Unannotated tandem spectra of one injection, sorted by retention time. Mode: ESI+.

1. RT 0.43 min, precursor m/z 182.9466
151.033 = 630 / 152.041 = 126 / 153.032 = 214 / 165.039 = 118 / 167.013 = 1153 / 167.999 = 1797 / 168.050 = 10000 / 169.002 = 325 / 169.050 = 726 / 169.061 = 128

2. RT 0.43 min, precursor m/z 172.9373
154.013 = 457 / 154.038 = 2532 / 154.987 = 595 / 154.996 = 415 / 155.966 = 512 / 155.980 = 720 / 156.009 = 4775 / 156.016 = 10000 / 156.964 = 761 / 157.014 = 2408 / 157.034 = 983 / 157.987 = 415 / 157.999 = 1940 / 158.009 = 2834 / 158.022 = 721 / 159.008 = 396 / 159.014 = 616 / 170.875 = 568

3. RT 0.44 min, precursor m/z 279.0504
182.965 = 183 / 198.939 = 10000 / 199.942 = 1060 / 200.940 = 873 / 201.046 = 122 / 201.056 = 136 / 222.943 = 111 / 238.972 = 114 / 238.980 = 338 / 240.976 = 262 / 242.001 = 288

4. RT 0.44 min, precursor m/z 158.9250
154.970 = 7242 / 157.017 = 10000

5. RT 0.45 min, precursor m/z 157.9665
149.993 = 10000

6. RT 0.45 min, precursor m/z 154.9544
153.990 = 1565 / 154.003 = 6260 / 154.021 = 2174 / 154.032 = 2000 / 154.078 = 1565 / 154.163 = 3218 / 154.988 = 10000 / 155.021 = 1652

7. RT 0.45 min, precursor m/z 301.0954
164.962 = 2148 / 164.988 = 1519 / 175.109 = 1309 / 199.907 = 1990 / 217.860 = 5708 / 219.912 = 1938 / 220.856 = 1938 / 221.885 = 2356 / 222.864 = 1519 / 236.915 = 10000 / 242.874 = 1938 / 244.136 = 2095 / 258.885 = 3928 / 259.935 = 1361 / 263.938 = 1571 / 267.003 = 4033 / 284.062 = 1676 / 284.967 = 1414

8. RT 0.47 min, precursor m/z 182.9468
151.035 = 5322 / 152.859 = 3247 / 153.028 = 2468 / 154.965 = 2468 / 159.081 = 7012 / 159.971 = 2337 / 161.115 = 3635 / 164.024 = 2598 / 165.030 = 2727 / 165.043 = 4673 / 165.055 = 10000 / 166.854 = 2468 / 167.007 = 4805 / 167.015 = 7661 / 167.091 = 3506 / 168.017 = 3247 / 168.048 = 6494 / 169.010 = 4026

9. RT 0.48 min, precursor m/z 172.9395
153.949 = 164 / 154.035 = 319 / 154.967 = 1439 / 154.989 = 196 / 155.963 = 164 / 155.975 = 425 / 156.012 = 598 / 156.020 = 213 / 156.920 = 376 / 156.963 = 745 / 157.106 = 720 / 157.118 = 237 / 158.003 = 10000 / 158.094 = 2576 / 158.116 = 204 / 158.961 = 4126 / 159.014 = 319 / 159.021 = 212

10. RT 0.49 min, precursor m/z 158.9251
157.964 = 155 / 158.002 = 9229 / 158.094 = 10000 / 158.145 = 181 / 158.152 = 173 / 158.957 = 1614 / 158.996 = 164 / 159.003 = 403 / 159.010 = 155 / 159.065 = 285 / 159.079 = 164 / 159.099 = 768 / 159.108 = 614 / 159.115 = 625

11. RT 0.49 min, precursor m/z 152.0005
151.034 = 10000 / 151.073 = 889 / 151.116 = 1226 / 151.985 = 240 / 151.998 = 252 / 152.024 = 431 / 152.033 = 2380 / 152.043 = 826 / 152.053 = 772 / 152.060 = 1344 / 152.069 = 613 / 152.086 = 228

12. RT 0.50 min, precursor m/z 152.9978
152.027 = 886 / 152.037 = 3857 / 152.048 = 1367 / 152.061 = 1632 / 152.081 = 490 / 152.095 = 980 / 152.110 = 420 / 153.036 = 10000 / 153.062 = 380 / 153.069 = 623 / 153.106 = 513 / 153.128 = 1049

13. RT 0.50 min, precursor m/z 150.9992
150.057 = 170 / 150.112 = 10000 / 151.034 = 9341 / 151.067 = 340 / 151.117 = 561

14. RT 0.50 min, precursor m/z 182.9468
150.155 = 3476 / 158.975 = 3173 / 166.008 = 4231 / 166.031 = 5880 / 166.126 = 2871 / 166.969 = 10000 / 166.983 = 3928 / 167.012 = 8315 / 168.020 = 6345 / 168.983 = 8160 / 179.994 = 6951 / 180.029 = 4534 / 182.945 = 3324

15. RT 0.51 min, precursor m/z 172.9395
156.963 = 1411 / 157.996 = 10000 / 158.005 = 5795 / 158.012 = 2509 / 158.949 = 1646 / 158.966 = 3461

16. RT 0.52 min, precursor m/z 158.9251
158.000 = 786 / 158.029 = 287 / 158.062 = 701 / 158.095 = 10000 / 158.118 = 308 / 158.145 = 550 / 158.152 = 481 / 158.963 = 892 / 159.078 = 1045 / 159.102 = 641 / 159.115 = 1060 / 159.128 = 202 / 159.157 = 223

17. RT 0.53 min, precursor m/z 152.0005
151.034 = 3000 / 151.058 = 3000 / 151.095 = 3999 / 152.007 = 10000 / 152.056 = 3667 / 152.107 = 3333

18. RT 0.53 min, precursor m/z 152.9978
152.019 = 5000 / 152.035 = 8569 / 152.057 = 10000 / 152.104 = 5479 / 152.123 = 5000 / 153.060 = 8569

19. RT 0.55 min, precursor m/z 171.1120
152.030 = 2658 / 152.041 = 3986 / 153.039 = 2879 / 153.953 = 2547 / 153.962 = 2325 / 154.966 = 10000 / 154.982 = 5536 / 155.974 = 4207 / 156.020 = 4982 / 167.174 = 2547 / 169.142 = 2214

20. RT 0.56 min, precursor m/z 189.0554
150.933 = 1509 / 150.960 = 475 / 151.033 = 645 / 151.944 = 1272 / 151.959 = 407 / 151.978 = 746 / 158.005 = 1035 / 170.937 = 797 / 170.949 = 1017 / 170.978 = 1826 / 170.988 = 582 / 171.072 = 594 / 171.993 = 424 / 172.955 = 10000 / 172.978 = 8433 / 173.957 = 1094 / 174.943 = 971 / 174.954 = 3191

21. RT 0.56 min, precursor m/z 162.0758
159.077 = 3991 / 162.077 = 10000

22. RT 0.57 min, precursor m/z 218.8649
174.080 = 6472 / 176.954 = 8004 / 176.999 = 3884 / 177.157 = 5187 / 177.876 = 9337 / 177.885 = 4337 / 178.119 = 10000 / 178.944 = 5648 / 180.967 = 5296 / 180.990 = 4237 / 181.948 = 3504 / 183.938 = 6870 / 185.024 = 3884 / 187.975 = 5531 / 203.973 = 3414 / 205.090 = 4590 / 207.029 = 7256 / 207.039 = 4038

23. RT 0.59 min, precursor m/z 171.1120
152.036 = 3413 / 153.001 = 3231 / 153.030 = 2256 / 154.957 = 2640 / 154.968 = 10000 / 154.982 = 2274 / 154.991 = 2438 / 155.962 = 2500 / 155.975 = 7653 / 155.983 = 1760 / 156.097 = 2377 / 156.982 = 2438 / 168.829 = 2500 / 171.111 = 2561

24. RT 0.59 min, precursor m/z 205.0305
156.037 = 886 / 158.955 = 584 / 159.020 = 665 / 162.953 = 1111 / 163.016 = 1112 / 163.967 = 745 / 165.942 = 1007 / 166.904 = 524 / 166.961 = 10000 / 167.967 = 564 / 168.042 = 1249 / 168.050 = 3062 / 177.960 = 725 / 178.994 = 886 / 186.958 = 1681 / 187.980 = 987 / 188.044 = 1730 / 188.056 = 524

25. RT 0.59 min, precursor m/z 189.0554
150.946 = 388 / 151.033 = 950 / 151.940 = 713 / 151.955 = 1063 / 152.979 = 450 / 154.966 = 563 / 156.919 = 350 / 158.000 = 825 / 170.934 = 1987 / 170.985 = 1963 / 171.958 = 1077 / 171.964 = 426 / 172.956 = 5532 / 172.976 = 10000 / 173.981 = 1522 / 173.988 = 346 / 174.952 = 1050 / 174.979 = 612

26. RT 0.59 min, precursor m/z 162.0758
154.024 = 10000 / 155.018 = 4872

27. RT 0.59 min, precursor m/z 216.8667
156.010 = 1306 / 161.903 = 994 / 174.937 = 3206 / 174.955 = 10000 / 175.018 = 937 / 175.962 = 1306 / 177.005 = 3465 / 177.059 = 1221 / 177.157 = 1249 / 177.930 = 1562 / 177.938 = 3920 / 180.021 = 1079 / 180.963 = 1278 / 184.949 = 1029 / 188.952 = 5650 / 199.018 = 880 / 199.999 = 2030 / 200.007 = 1226

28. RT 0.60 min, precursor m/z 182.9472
151.039 = 3747 / 152.968 = 1546 / 152.980 = 2617 / 153.952 = 2320 / 162.061 = 1546 / 163.997 = 1257 / 165.054 = 2320 / 165.117 = 1844 / 167.012 = 10000 / 167.979 = 2169 / 168.053 = 2022 / 168.979 = 5641 / 168.989 = 2395 / 179.000 = 1428

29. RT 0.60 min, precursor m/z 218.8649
158.941 = 3041 / 159.018 = 5418 / 176.942 = 3611 / 177.005 = 8076 / 177.152 = 3611 / 177.933 = 4940 / 178.958 = 9940 / 180.961 = 10000 / 180.971 = 3777 / 186.964 = 5321 / 189.000 = 3041 / 191.018 = 3516 / 193.947 = 3231 / 199.997 = 8173 / 200.010 = 4750 / 201.011 = 3801 / 205.040 = 2946 / 207.031 = 5295

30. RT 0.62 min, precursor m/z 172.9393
153.945 = 269 / 153.956 = 100 / 154.012 = 153 / 154.970 = 1173 / 155.944 = 100 / 155.968 = 626 / 156.966 = 217 / 156.979 = 174 / 158.002 = 10000 / 158.961 = 3379 / 159.007 = 528 / 159.084 = 248

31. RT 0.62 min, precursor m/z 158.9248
158.002 = 10000 / 158.047 = 196 / 158.097 = 9009 / 158.121 = 1519 / 158.157 = 419 / 158.961 = 5342 / 159.005 = 550 / 159.054 = 168 / 159.066 = 196 / 159.077 = 168 / 159.090 = 418 / 159.100 = 1354 / 159.111 = 609 / 159.119 = 634

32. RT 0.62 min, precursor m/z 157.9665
154.993 = 9089 / 155.160 = 10000

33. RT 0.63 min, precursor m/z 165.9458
149.985 = 1592 / 150.041 = 1144 / 150.058 = 1493 / 151.034 = 10000 / 151.978 = 1045 / 155.970 = 3198 / 155.979 = 3415 / 155.984 = 1057

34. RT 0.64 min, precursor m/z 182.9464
152.010 = 4969 / 153.182 = 5678 / 154.082 = 4259 / 154.959 = 4259 / 166.959 = 7527 / 168.975 = 10000 / 168.987 = 4259 / 169.042 = 4259 / 180.827 = 6211 / 182.949 = 4436

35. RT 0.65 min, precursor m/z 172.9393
154.002 = 117 / 154.962 = 526 / 154.970 = 1010 / 154.980 = 353 / 154.990 = 106 / 155.962 = 112 / 155.978 = 352 / 156.020 = 229 / 156.090 = 156 / 156.962 = 246 / 156.973 = 698 / 158.002 = 10000 / 158.961 = 2681 / 159.010 = 391

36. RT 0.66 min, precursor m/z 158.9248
151.195 = 10000 / 153.979 = 7500 / 154.995 = 7918

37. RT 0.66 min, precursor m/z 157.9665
156.931 = 128 / 156.979 = 115 / 157.047 = 2883 / 157.080 = 628 / 157.093 = 122 / 157.103 = 372 / 158.001 = 8013 / 158.051 = 244 / 158.097 = 10000 / 158.147 = 135

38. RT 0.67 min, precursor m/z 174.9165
150.022 = 151 / 152.933 = 135 / 155.044 = 156 / 155.966 = 228 / 155.971 = 460 / 156.010 = 151 / 156.964 = 369 / 156.980 = 120 / 158.002 = 10000 / 158.042 = 172 / 158.079 = 125 / 158.125 = 177 / 158.807 = 125 / 158.960 = 3945 / 159.014 = 353 / 159.972 = 239 / 160.005 = 135 / 160.125 = 166

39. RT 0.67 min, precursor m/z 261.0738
177.928 = 800 / 182.908 = 1630 / 202.937 = 830 / 205.921 = 889 / 216.889 = 889 / 219.940 = 1156 / 220.232 = 1156 / 220.961 = 1274 / 220.985 = 948 / 221.950 = 1185 / 222.955 = 1600 / 223.878 = 1334 / 223.906 = 10000 / 226.942 = 919 / 242.019 = 830 / 243.133 = 1185 / 244.945 = 978 / 245.952 = 948

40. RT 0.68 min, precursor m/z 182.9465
155.001 = 10000 / 155.992 = 6224 / 158.043 = 6665 / 159.007 = 8445 / 167.018 = 9112 / 168.964 = 5110 / 168.980 = 5557 / 171.931 = 7332 / 181.162 = 6891

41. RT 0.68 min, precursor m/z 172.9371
151.940 = 160 / 153.956 = 147 / 153.978 = 179 / 154.961 = 208 / 154.972 = 1599 / 154.992 = 294 / 155.967 = 410 / 155.977 = 243 / 156.971 = 490 / 156.979 = 362 / 158.001 = 10000 / 158.072 = 128 / 158.959 = 5850 / 159.004 = 416 / 159.026 = 275

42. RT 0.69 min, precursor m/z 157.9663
156.974 = 128 / 157.046 = 2710 / 157.081 = 112 / 157.097 = 546 / 157.124 = 206 / 157.967 = 149 / 158.002 = 8662 / 158.052 = 555 / 158.095 = 10000 / 158.118 = 142 / 158.155 = 560

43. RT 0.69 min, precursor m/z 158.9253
152.982 = 10000

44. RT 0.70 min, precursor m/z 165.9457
149.977 = 961 / 150.054 = 1346 / 150.957 = 961 / 151.019 = 1428 / 151.031 = 5817 / 151.040 = 1550 / 151.940 = 913 / 155.966 = 2471 / 155.974 = 10000 / 162.887 = 1105

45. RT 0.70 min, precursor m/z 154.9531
153.958 = 1002 / 153.997 = 980 / 154.009 = 423 / 154.067 = 579 / 154.081 = 1515 / 154.965 = 1670 / 154.990 = 10000 / 155.013 = 423 / 155.045 = 468 / 155.056 = 401 / 155.076 = 401 / 155.089 = 1715

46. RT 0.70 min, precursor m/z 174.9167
153.961 = 140 / 155.970 = 1239 / 156.008 = 369 / 156.972 = 1387 / 156.985 = 974 / 157.068 = 170 / 157.162 = 317 / 157.978 = 147 / 158.001 = 10000 / 158.089 = 192 / 158.960 = 8135 / 158.991 = 155 / 159.005 = 966 / 159.016 = 369 / 159.025 = 214 / 159.062 = 162 / 159.957 = 848 / 159.968 = 834

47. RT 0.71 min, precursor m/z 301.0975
156.014 = 940 / 172.864 = 3619 / 212.911 = 915 / 215.863 = 1133 / 217.862 = 10000 / 218.863 = 915 / 234.864 = 988 / 235.874 = 1181 / 245.856 = 1108 / 260.853 = 1253 / 261.906 = 988 / 262.858 = 1976 / 263.871 = 5831 / 268.977 = 940 / 268.991 = 1084 / 282.055 = 1036 / 283.066 = 1088 / 285.098 = 963

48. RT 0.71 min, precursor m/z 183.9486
151.948 = 2155 / 152.001 = 1796 / 152.972 = 5477 / 166.030 = 2335 / 167.006 = 3502 / 167.017 = 10000 / 167.025 = 3190 / 168.053 = 8319 / 168.976 = 1796 / 168.984 = 2155 / 168.993 = 2245 / 169.980 = 3949 / 181.928 = 2065

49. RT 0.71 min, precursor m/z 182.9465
159.150 = 2650 / 159.972 = 2439 / 165.984 = 2757 / 166.959 = 5515 / 167.008 = 7627 / 167.017 = 10000 / 167.996 = 3394 / 168.053 = 3288 / 168.983 = 7530 / 169.054 = 2969 / 174.106 = 2545 / 176.993 = 3499

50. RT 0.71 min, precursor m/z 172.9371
153.946 = 105 / 154.967 = 1617 / 155.960 = 114 / 155.966 = 386 / 155.977 = 260 / 156.017 = 310 / 156.969 = 468 / 158.002 = 10000 / 158.958 = 1980 / 158.967 = 1174 / 159.005 = 220 / 159.110 = 153 / 159.119 = 116

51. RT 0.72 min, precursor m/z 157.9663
156.967 = 168 / 157.019 = 214 / 157.045 = 5366 / 157.086 = 137 / 157.974 = 214 / 158.000 = 10000 / 158.009 = 2820 / 158.048 = 404 / 158.096 = 9937 / 158.156 = 916

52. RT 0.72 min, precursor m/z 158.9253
151.962 = 10000 / 155.962 = 9032

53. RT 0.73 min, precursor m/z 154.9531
153.956 = 490 / 154.969 = 327 / 154.991 = 10000 / 155.080 = 1423 / 155.091 = 1842 / 155.103 = 363

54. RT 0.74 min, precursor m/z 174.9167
149.990 = 127 / 155.027 = 118 / 155.974 = 624 / 156.971 = 105 / 156.979 = 131 / 158.002 = 10000 / 158.960 = 3574 / 158.972 = 495 / 159.001 = 675 / 159.020 = 135 / 159.113 = 164 / 160.056 = 145

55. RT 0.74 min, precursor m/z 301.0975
172.858 = 1601 / 173.870 = 2387 / 215.008 = 1305 / 217.857 = 10000 / 217.865 = 2474 / 218.863 = 2600 / 219.867 = 1788 / 233.886 = 1382 / 244.871 = 2255 / 258.876 = 1999 / 258.888 = 4599 / 260.898 = 2073 / 261.888 = 1817 / 262.862 = 2661 / 263.844 = 1246 / 263.861 = 2434 / 267.906 = 1485 / 285.180 = 1458

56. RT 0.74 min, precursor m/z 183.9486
153.951 = 3590 / 159.972 = 2950 / 166.952 = 2693 / 166.960 = 3976 / 167.016 = 10000 / 167.974 = 5899 / 168.046 = 2821 / 168.983 = 5514 / 169.980 = 3590 / 170.044 = 2693 / 177.060 = 3847 / 178.124 = 7181

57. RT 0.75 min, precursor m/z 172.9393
153.107 = 192 / 153.985 = 258 / 153.995 = 111 / 154.056 = 127 / 154.963 = 424 / 154.970 = 496 / 154.981 = 197 / 155.965 = 278 / 155.975 = 552 / 156.966 = 499 / 156.974 = 569 / 158.002 = 10000 / 158.094 = 106 / 158.961 = 3579 / 159.003 = 101

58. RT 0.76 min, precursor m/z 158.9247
158.001 = 8555 / 158.025 = 194 / 158.046 = 224 / 158.095 = 10000 / 158.155 = 510 / 158.962 = 3184 / 158.988 = 204 / 158.999 = 184 / 159.009 = 496 / 159.050 = 194 / 159.068 = 194 / 159.076 = 255 / 159.092 = 912 / 159.099 = 1261 / 159.112 = 1449 / 159.126 = 255

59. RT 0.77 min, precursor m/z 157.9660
157.006 = 132 / 157.020 = 234 / 157.041 = 1085 / 157.049 = 1398 / 157.098 = 391 / 158.003 = 9146 / 158.053 = 571 / 158.073 = 283 / 158.097 = 10000 / 158.120 = 154 / 158.128 = 139 / 158.151 = 930

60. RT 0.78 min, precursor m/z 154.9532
153.949 = 355 / 153.984 = 1075 / 153.992 = 470 / 154.000 = 440 / 154.084 = 532 / 154.960 = 532 / 154.990 = 10000 / 155.048 = 745 / 155.062 = 388 / 155.068 = 319 / 155.088 = 1205 / 155.105 = 355

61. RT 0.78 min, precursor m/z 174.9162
154.076 = 109 / 155.969 = 159 / 155.976 = 337 / 156.015 = 109 / 156.959 = 182 / 156.970 = 191 / 158.002 = 10000 / 158.959 = 5479 / 159.012 = 1076 / 159.854 = 118 / 159.962 = 184

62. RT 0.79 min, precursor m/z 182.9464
153.961 = 2453 / 155.040 = 2182 / 159.009 = 2636 / 162.043 = 2182 / 164.943 = 2182 / 166.958 = 10000 / 167.014 = 7344 / 167.974 = 3454 / 168.947 = 2945 / 168.955 = 3043 / 168.978 = 6090 / 168.988 = 3790 / 178.986 = 3726 / 181.200 = 2727

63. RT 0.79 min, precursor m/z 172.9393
153.973 = 168 / 154.966 = 671 / 154.995 = 232 / 155.003 = 178 / 155.010 = 105 / 155.055 = 110 / 155.961 = 461 / 155.977 = 561 / 156.964 = 227 / 157.095 = 126 / 158.002 = 10000 / 158.961 = 4355 / 159.023 = 115 / 159.100 = 131 / 159.116 = 220

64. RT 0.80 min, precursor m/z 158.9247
157.971 = 217 / 158.002 = 7192 / 158.012 = 1176 / 158.096 = 10000 / 158.151 = 274 / 158.962 = 3792 / 158.999 = 457 / 159.006 = 217 / 159.019 = 217 / 159.079 = 240 / 159.093 = 720 / 159.100 = 996 / 159.107 = 1046 / 159.119 = 1655

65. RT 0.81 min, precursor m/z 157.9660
156.964 = 285 / 157.046 = 1484 / 157.065 = 322 / 157.087 = 564 / 157.833 = 130 / 157.965 = 227 / 158.001 = 10000 / 158.047 = 272 / 158.074 = 156 / 158.096 = 9004 / 158.122 = 324 / 158.158 = 596

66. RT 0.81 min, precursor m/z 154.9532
153.959 = 2126 / 153.999 = 3027 / 154.033 = 614 / 154.063 = 1063 / 154.968 = 449 / 154.989 = 10000 / 155.089 = 2690 / 155.103 = 1583

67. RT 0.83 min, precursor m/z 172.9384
153.955 = 142 / 154.958 = 301 / 154.968 = 908 / 154.980 = 222 / 154.994 = 1639 / 155.967 = 104 / 156.007 = 109 / 156.026 = 115 / 156.921 = 470 / 156.975 = 459 / 158.002 = 10000 / 158.961 = 4038 / 158.996 = 150 / 159.011 = 218 / 159.029 = 246 / 159.073 = 115 / 160.901 = 131

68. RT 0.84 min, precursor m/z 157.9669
155.120 = 7310 / 155.961 = 10000

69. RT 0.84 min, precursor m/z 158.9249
158.001 = 10000 / 158.051 = 353 / 158.098 = 8174 / 158.138 = 390 / 158.157 = 408 / 158.962 = 3115 / 159.005 = 353 / 159.045 = 172 / 159.066 = 172 / 159.100 = 2067 / 159.123 = 172

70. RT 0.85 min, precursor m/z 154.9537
153.957 = 1454 / 153.995 = 3840 / 154.003 = 2446 / 154.131 = 690 / 154.965 = 1526 / 154.988 = 10000 / 154.995 = 5957 / 155.086 = 1420 / 155.093 = 3320

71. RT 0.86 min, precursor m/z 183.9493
153.964 = 3810 / 159.968 = 1607 / 166.961 = 3986 / 167.012 = 4762 / 167.107 = 1905 / 168.018 = 1488 / 168.040 = 2678 / 168.049 = 2440 / 168.983 = 10000 / 169.974 = 2678 / 169.986 = 1428 / 173.083 = 5893 / 175.984 = 1607

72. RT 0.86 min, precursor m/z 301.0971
171.881 = 1957 / 172.864 = 2267 / 174.876 = 1689 / 217.844 = 1334 / 217.857 = 6868 / 217.867 = 9542 / 219.940 = 1334 / 219.955 = 1824 / 244.864 = 2757 / 255.081 = 1601 / 258.887 = 8894 / 261.236 = 1824 / 262.854 = 5683 / 263.864 = 10000 / 266.996 = 2303 / 267.006 = 1655 / 268.894 = 2447 / 283.051 = 4980

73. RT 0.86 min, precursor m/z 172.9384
153.951 = 104 / 154.968 = 1135 / 154.990 = 453 / 155.971 = 756 / 155.987 = 435 / 156.914 = 135 / 156.965 = 249 / 156.978 = 694 / 157.980 = 129 / 158.001 = 10000 / 158.040 = 311 / 158.094 = 119 / 158.962 = 3745 / 159.009 = 295 / 159.104 = 104

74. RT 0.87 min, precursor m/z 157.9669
156.967 = 122 / 157.045 = 3020 / 157.053 = 1324 / 157.063 = 506 / 157.085 = 278 / 157.096 = 129 / 157.105 = 136 / 158.002 = 10000 / 158.054 = 129 / 158.094 = 6733 / 158.103 = 2283 / 158.149 = 129

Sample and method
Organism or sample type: Zostera marina
Sample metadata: method: UPLC-QTOF DDA MS/MS, 1 uL injection; extract: leaf surface, C18 solid-phase adsorption, methanol elution; material: leaf
Dataset: Zostera 171106 CDWpeak 150-1200mz
Keywords: seagrass
Accession: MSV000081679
